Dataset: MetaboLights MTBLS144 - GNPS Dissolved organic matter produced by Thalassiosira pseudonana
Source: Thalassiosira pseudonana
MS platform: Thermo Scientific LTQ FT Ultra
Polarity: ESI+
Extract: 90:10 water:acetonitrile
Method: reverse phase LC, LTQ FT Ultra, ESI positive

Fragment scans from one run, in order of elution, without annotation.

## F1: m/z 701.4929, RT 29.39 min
peakList <- data.frame(m_z = c(701.486, 665.578, 683.428, 657.675, 457.339, 659.466, 591.417, 655.528, 657.103, 462.212, 574.394, 501.337, 541.379, 474.188, 592.793, 563.802, 617.403, 575.998, 667.645, 640.682, 555.257, 681.250),
  h = c(100.0, 53.3, 52.7, 21.4, 21.2, 16.2, 15.4, 15.1, 12.1, 10.8, 10.3, 10.2, 8.9, 7.4, 7.2, 6.9, 6.8, 6.5, 6.5, 6.4, 6.2, 6.2))

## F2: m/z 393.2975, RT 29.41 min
peakList <- data.frame(m_z = c(281.116, 148.973, 282.135, 150.175, 167.093, 280.072, 330.717, 167.926, 257.004, 278.901),
  h = c(100.0, 12.2, 11.7, 9.8, 9.5, 4.6, 4.0, 3.8, 3.6, 3.0))

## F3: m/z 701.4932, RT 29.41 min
peakList <- data.frame(m_z = c(683.439, 665.511, 657.490, 666.249, 591.429, 457.023, 572.576, 656.613, 684.689, 641.330, 639.630, 658.374, 532.429, 559.417, 563.993, 682.716, 548.512, 684.124, 540.453, 642.945, 584.558, 632.257),
  h = c(100.0, 41.1, 26.7, 26.3, 20.8, 14.8, 14.3, 12.9, 12.2, 11.9, 10.5, 9.7, 8.2, 8.2, 8.2, 8.2, 7.6, 7.5, 7.2, 7.0, 6.8, 6.5))

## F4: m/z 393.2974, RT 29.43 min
peakList <- data.frame(m_z = c(281.235, 149.056, 167.098, 150.083, 282.311, 280.035, 325.107, 306.255, 346.029, 365.366, 167.965, 237.982, 275.013, 276.065, 307.042),
  h = c(100.0, 31.3, 23.9, 16.7, 14.7, 13.5, 9.5, 5.9, 3.8, 3.7, 3.4, 3.4, 3.3, 3.2, 3.0))

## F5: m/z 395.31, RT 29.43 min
peakList <- data.frame(m_z = c(326.951, 259.932, 281.194, 268.218, 358.785, 278.954, 363.085, 195.001, 325.884, 282.018, 327.746, 242.228, 340.197, 334.096, 252.238, 148.949, 312.957, 343.323, 335.103, 365.404, 311.072, 238.870),
  h = c(100.0, 54.9, 50.0, 45.9, 40.3, 38.9, 37.9, 34.4, 31.0, 29.3, 27.0, 23.7, 21.9, 21.8, 21.5, 21.0, 20.0, 19.5, 19.5, 18.0, 15.9, 15.6))

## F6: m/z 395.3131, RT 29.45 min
peakList <- data.frame(m_z = c(259.832, 308.789, 258.907, 348.204, 339.125, 327.215, 214.149, 266.881, 227.092, 348.964, 319.081, 293.170, 327.948, 282.190, 312.121, 340.353, 257.986, 303.364, 354.160, 332.031, 283.076, 222.983),
  h = c(100.0, 92.2, 91.2, 73.3, 65.0, 61.9, 58.6, 50.8, 47.9, 46.4, 45.2, 44.7, 43.7, 43.1, 41.5, 37.2, 32.3, 32.0, 31.3, 30.0, 30.0, 29.3))

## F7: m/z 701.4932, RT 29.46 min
peakList <- data.frame(m_z = c(683.427, 665.396, 591.310, 657.367, 457.345, 684.619, 617.472, 633.785, 631.939, 658.460, 639.318, 640.564, 572.581, 666.153, 563.630, 501.410, 433.287, 541.519, 475.478, 632.591, 440.172, 586.367),
  h = c(100.0, 92.4, 66.7, 58.0, 57.7, 36.1, 35.7, 32.0, 30.5, 30.4, 29.9, 26.5, 26.4, 23.0, 19.2, 18.5, 18.2, 16.1, 14.9, 14.5, 13.8, 13.4))

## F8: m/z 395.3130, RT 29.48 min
peakList <- data.frame(m_z = c(259.945, 326.905, 339.126, 281.286, 328.047, 368.112, 270.096, 358.928, 217.173, 330.147, 227.155, 284.313, 365.182, 343.202, 228.235, 282.208, 353.408, 310.865, 307.142, 155.151, 300.236, 259.059),
  h = c(100.0, 72.8, 38.7, 37.2, 30.2, 29.7, 25.1, 22.2, 19.0, 17.9, 14.2, 14.1, 13.3, 12.7, 12.1, 12.1, 11.6, 11.4, 11.4, 10.7, 10.4, 9.5))

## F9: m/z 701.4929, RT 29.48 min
peakList <- data.frame(m_z = c(683.515, 665.502, 657.471, 684.560, 658.589, 573.546, 666.598, 592.712, 457.355, 591.467, 640.429, 633.436, 565.823, 475.183, 656.423, 659.412, 474.470, 575.385, 632.869, 617.372, 497.156, 419.757),
  h = c(100.0, 70.1, 39.6, 35.8, 29.5, 28.7, 25.9, 23.2, 19.1, 18.1, 16.6, 16.5, 16.1, 15.8, 15.1, 15.0, 14.6, 14.4, 12.6, 12.1, 11.2, 11.0))

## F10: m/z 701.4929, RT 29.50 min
peakList <- data.frame(m_z = c(683.446, 665.486, 657.414, 666.652, 684.469, 654.560, 591.585, 639.495, 656.540, 458.330, 433.309, 574.500, 457.327, 558.346, 655.542, 600.524, 632.644, 546.281, 349.134, 617.671, 556.736, 431.090),
  h = c(100.0, 76.1, 42.2, 36.1, 35.4, 26.2, 25.3, 23.4, 17.8, 16.3, 15.5, 14.7, 14.0, 12.4, 12.1, 10.8, 10.7, 10.0, 9.7, 9.3, 9.0, 8.9))

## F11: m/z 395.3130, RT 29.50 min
peakList <- data.frame(m_z = c(259.001, 327.074, 337.061, 259.970, 326.128, 353.215, 339.268, 334.198, 327.955, 359.171, 278.831, 361.202, 281.150, 212.107, 282.056, 348.256, 213.172, 197.944, 367.336, 284.922, 235.127, 226.125),
  h = c(100.0, 55.9, 54.6, 54.0, 53.5, 47.6, 45.6, 44.2, 42.6, 40.0, 37.4, 31.8, 31.7, 28.0, 27.7, 25.0, 18.6, 17.7, 16.7, 14.8, 13.8, 13.4))

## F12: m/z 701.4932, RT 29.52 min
peakList <- data.frame(m_z = c(683.501, 657.395, 665.501, 658.418, 684.539, 666.420, 591.432, 475.249, 493.486, 632.669, 656.350, 457.281, 574.489, 659.526, 631.775, 532.373, 640.652, 655.275, 584.576, 592.450, 654.303, 641.591),
  h = c(100.0, 68.1, 47.4, 34.9, 33.5, 24.3, 23.8, 16.7, 16.5, 16.0, 15.9, 15.9, 15.7, 15.7, 13.6, 12.4, 12.0, 10.9, 9.1, 9.0, 8.8, 8.7))

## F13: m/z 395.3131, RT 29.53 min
peakList <- data.frame(m_z = c(326.940, 258.748, 348.147, 269.718, 259.837, 310.920, 337.175, 269.133, 367.345, 351.087, 282.235, 335.772, 255.954, 293.214, 211.160, 322.034, 315.291, 314.359, 209.216, 274.878, 327.793, 244.108),
  h = c(100.0, 32.0, 32.0, 30.3, 27.0, 23.3, 23.0, 17.8, 13.8, 12.2, 11.7, 10.4, 10.1, 9.7, 8.6, 7.6, 7.5, 7.1, 6.4, 6.3, 6.1, 6.1))

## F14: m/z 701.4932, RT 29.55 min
peakList <- data.frame(m_z = c(701.499, 683.449, 657.448, 665.409, 684.521, 591.313, 574.198, 457.198, 656.618, 659.566, 666.171, 639.359, 681.514, 602.317, 493.135, 632.734, 564.524, 658.531, 655.162, 501.283, 575.029, 475.263),
  h = c(100.0, 67.2, 34.7, 27.1, 17.2, 11.0, 9.5, 8.2, 8.1, 6.7, 6.6, 6.5, 6.3, 6.3, 5.6, 4.9, 4.1, 4.0, 3.9, 3.8, 3.7, 3.7))

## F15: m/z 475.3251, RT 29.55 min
peakList <- data.frame(m_z = c(418.155, 362.093, 361.172, 406.866, 417.209, 365.241, 431.301, 419.375, 433.387, 439.244, 432.410, 357.165, 271.132, 416.238, 415.129, 440.302, 348.191, 392.952, 385.327, 407.917, 358.245, 338.886),
  h = c(100.0, 86.0, 36.9, 31.6, 26.4, 20.0, 19.4, 17.9, 17.3, 16.5, 15.6, 15.4, 13.7, 13.1, 13.1, 11.8, 10.0, 8.6, 8.1, 7.9, 7.7, 7.1))

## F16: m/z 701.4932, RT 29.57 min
peakList <- data.frame(m_z = c(683.330, 665.483, 657.451, 666.465, 591.503, 640.510, 574.496, 433.366, 632.958, 655.836, 641.258, 573.361, 656.447, 541.407, 585.683, 458.369, 684.674, 532.428, 592.496, 475.432, 639.473, 658.371),
  h = c(100.0, 54.6, 32.9, 25.2, 18.8, 16.7, 13.4, 13.4, 13.1, 12.8, 12.1, 11.3, 11.3, 10.9, 9.9, 9.7, 9.0, 8.6, 8.4, 8.3, 8.2, 8.1))

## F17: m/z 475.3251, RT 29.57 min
peakList <- data.frame(m_z = c(418.144, 362.194, 439.394, 407.023, 357.108, 417.133, 403.374, 432.283, 358.994, 415.171, 361.275, 358.152, 365.210, 431.176, 419.350, 363.190, 407.784, 354.885, 348.251, 414.247, 391.325),
  h = c(100.0, 66.0, 25.3, 21.7, 21.5, 21.5, 18.6, 15.9, 15.9, 13.7, 13.3, 11.7, 10.0, 9.2, 7.1, 6.5, 6.2, 6.0, 5.9, 5.3, 5.2))

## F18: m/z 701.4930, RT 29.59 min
peakList <- data.frame(m_z = c(683.552, 665.565, 657.398, 666.517, 633.507, 639.543, 659.468, 457.341, 632.600, 591.483, 673.190, 658.434, 656.709, 573.408, 474.371, 431.086, 631.740, 542.494, 684.505, 458.462, 574.243, 231.263),
  h = c(100.0, 60.8, 38.9, 38.2, 24.0, 20.4, 18.8, 18.2, 17.6, 16.5, 13.5, 12.8, 12.3, 11.5, 11.2, 11.0, 11.0, 10.3, 9.8, 9.5, 9.3, 9.2))

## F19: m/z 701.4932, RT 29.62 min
peakList <- data.frame(m_z = c(683.476, 657.463, 665.313, 591.448, 658.396, 574.327, 457.317, 564.847, 590.883, 617.294, 640.526, 655.417, 419.389, 532.490, 357.247, 666.433, 501.377, 685.592, 684.324, 654.812, 547.224, 531.384),
  h = c(100.0, 58.3, 46.0, 26.2, 22.2, 18.5, 16.2, 14.0, 12.7, 12.2, 11.4, 11.2, 11.0, 10.9, 10.8, 10.8, 9.8, 9.3, 8.7, 8.6, 8.2, 8.2))

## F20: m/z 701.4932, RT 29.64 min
peakList <- data.frame(m_z = c(683.399, 657.398, 665.492, 591.566, 655.270, 666.566, 684.521, 457.224, 633.703, 639.424, 573.606, 348.323, 658.410, 532.439, 564.636, 659.027, 420.315, 563.835, 621.525, 400.382, 660.262, 334.279),
  h = c(100.0, 66.1, 48.6, 33.8, 28.5, 23.1, 22.5, 21.1, 19.9, 17.4, 16.3, 14.4, 12.9, 12.7, 12.7, 12.6, 11.8, 11.1, 10.8, 10.3, 9.0, 8.4))

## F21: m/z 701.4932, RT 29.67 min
peakList <- data.frame(m_z = c(683.673, 657.559, 665.524, 683.163, 591.481, 431.482, 656.512, 457.366, 655.398, 458.327, 658.521, 364.670, 640.573, 632.961, 574.497, 592.181, 475.445, 563.736, 541.308, 600.477, 684.522, 376.315),
  h = c(100.0, 93.7, 61.4, 50.9, 43.4, 35.0, 28.0, 26.8, 25.0, 24.9, 24.9, 19.5, 15.7, 15.6, 14.7, 14.6, 14.0, 13.3, 13.1, 11.9, 11.3, 10.4))

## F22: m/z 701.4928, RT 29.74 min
peakList <- data.frame(m_z = c(683.463, 657.628, 665.338, 666.463, 575.572, 591.529, 475.322, 638.522, 633.732, 655.499, 684.436, 457.360, 574.460, 419.258, 617.649, 433.398, 458.201, 639.968, 682.627, 631.975, 658.685, 431.520),
  h = c(100.0, 79.2, 69.5, 35.6, 32.2, 31.2, 27.1, 18.7, 18.4, 18.2, 17.6, 17.0, 16.5, 15.9, 14.1, 13.6, 13.5, 13.5, 13.5, 12.9, 11.8, 10.8))

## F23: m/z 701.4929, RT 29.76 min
peakList <- data.frame(m_z = c(683.411, 657.351, 665.399, 640.315, 658.470, 666.437, 457.015, 575.442, 591.441, 563.664, 475.249, 574.489, 528.521, 559.218, 540.271, 631.507, 458.326, 616.831, 641.615, 585.506, 532.340, 565.903),
  h = c(100.0, 48.5, 39.3, 37.7, 23.5, 22.9, 17.1, 16.6, 16.1, 14.4, 11.9, 11.7, 11.3, 11.0, 10.6, 10.5, 10.5, 10.5, 10.2, 9.8, 9.3, 9.0))

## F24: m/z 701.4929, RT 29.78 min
peakList <- data.frame(m_z = c(683.460, 657.508, 665.518, 666.518, 457.305, 591.432, 658.255, 655.948, 654.981, 617.424, 600.716, 684.453, 563.679, 639.261, 518.650, 631.813, 632.794, 573.209, 493.337, 439.350, 431.439, 681.474),
  h = c(100.0, 74.6, 57.9, 56.0, 38.4, 30.1, 29.6, 27.0, 26.6, 23.3, 21.4, 20.4, 17.9, 16.8, 16.5, 15.5, 15.2, 15.2, 14.5, 13.5, 13.5, 13.0))

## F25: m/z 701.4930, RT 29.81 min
peakList <- data.frame(m_z = c(683.527, 665.417, 657.437, 658.525, 684.488, 591.443, 639.438, 673.297, 655.553, 364.372, 666.551, 475.250, 419.392, 632.216, 541.367, 592.502, 575.697, 682.586, 385.333, 666.035, 477.232, 503.396),
  h = c(100.0, 50.2, 41.4, 28.1, 27.1, 25.2, 14.0, 13.7, 12.7, 12.4, 12.0, 10.8, 9.0, 8.8, 8.4, 7.8, 7.7, 7.4, 7.3, 7.2, 7.2, 7.2))

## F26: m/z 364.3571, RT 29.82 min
peakList <- data.frame(m_z = c(282.254, 283.270, 149.118, 226.925, 265.192, 210.236, 135.023, 266.326, 182.203, 294.216, 177.165, 191.176, 308.268, 163.205, 224.256, 238.264, 168.177, 322.243, 113.988, 281.350, 252.317, 153.142),
  h = c(100.0, 22.9, 20.2, 19.4, 19.1, 14.5, 13.8, 12.9, 12.1, 11.1, 10.9, 10.5, 9.8, 9.7, 9.6, 8.6, 8.3, 7.6, 4.9, 4.8, 4.4, 4.3))

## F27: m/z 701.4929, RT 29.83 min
peakList <- data.frame(m_z = c(683.518, 665.412, 658.548, 657.424, 666.492, 591.774, 564.737, 574.500, 639.473, 654.735, 541.434, 573.471, 592.485, 563.647, 518.334, 338.374, 664.569, 655.541, 475.288, 404.445, 656.859, 474.415),
  h = c(100.0, 59.9, 35.0, 24.2, 22.2, 19.3, 17.6, 15.2, 14.2, 12.5, 11.4, 10.8, 9.7, 9.3, 8.8, 8.7, 8.2, 8.1, 8.0, 7.5, 7.3, 6.9))

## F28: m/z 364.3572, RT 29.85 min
peakList <- data.frame(m_z = c(282.245, 247.281, 265.220, 135.064, 283.177, 294.260, 196.138, 266.223, 182.160, 177.102, 280.242, 149.191, 210.215, 308.193, 191.150, 163.178, 121.123, 168.106, 224.242, 252.184, 212.156, 238.228),
  h = c(100.0, 35.6, 13.9, 13.6, 13.2, 11.8, 11.1, 10.7, 10.6, 10.5, 10.4, 10.4, 9.5, 9.0, 7.7, 7.5, 7.4, 7.2, 7.1, 6.1, 5.0, 5.0))

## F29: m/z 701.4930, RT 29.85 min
peakList <- data.frame(m_z = c(683.458, 665.537, 666.503, 591.544, 632.810, 457.246, 658.401, 657.618, 431.371, 538.650, 364.443, 641.242, 639.343, 681.413, 633.612, 659.476, 532.386, 338.341, 391.204, 617.188, 631.656, 574.500),
  h = c(100.0, 35.0, 28.2, 22.0, 20.0, 15.5, 14.7, 14.5, 12.5, 11.4, 11.0, 10.5, 10.4, 10.1, 9.5, 8.9, 8.7, 8.5, 8.2, 7.8, 7.0, 6.6))

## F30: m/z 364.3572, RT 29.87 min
peakList <- data.frame(m_z = c(282.174, 247.192, 210.145, 283.269, 224.265, 196.120, 265.100, 149.114, 182.207, 163.186, 135.020, 266.219, 308.244, 121.130, 238.259, 226.946, 177.135, 252.222, 168.126, 114.085, 322.280, 282.701),
  h = c(100.0, 38.1, 18.6, 18.4, 17.9, 17.6, 17.6, 17.3, 12.4, 12.0, 11.5, 11.2, 10.4, 9.6, 9.5, 9.2, 7.8, 6.8, 6.5, 6.5, 5.9, 4.7))
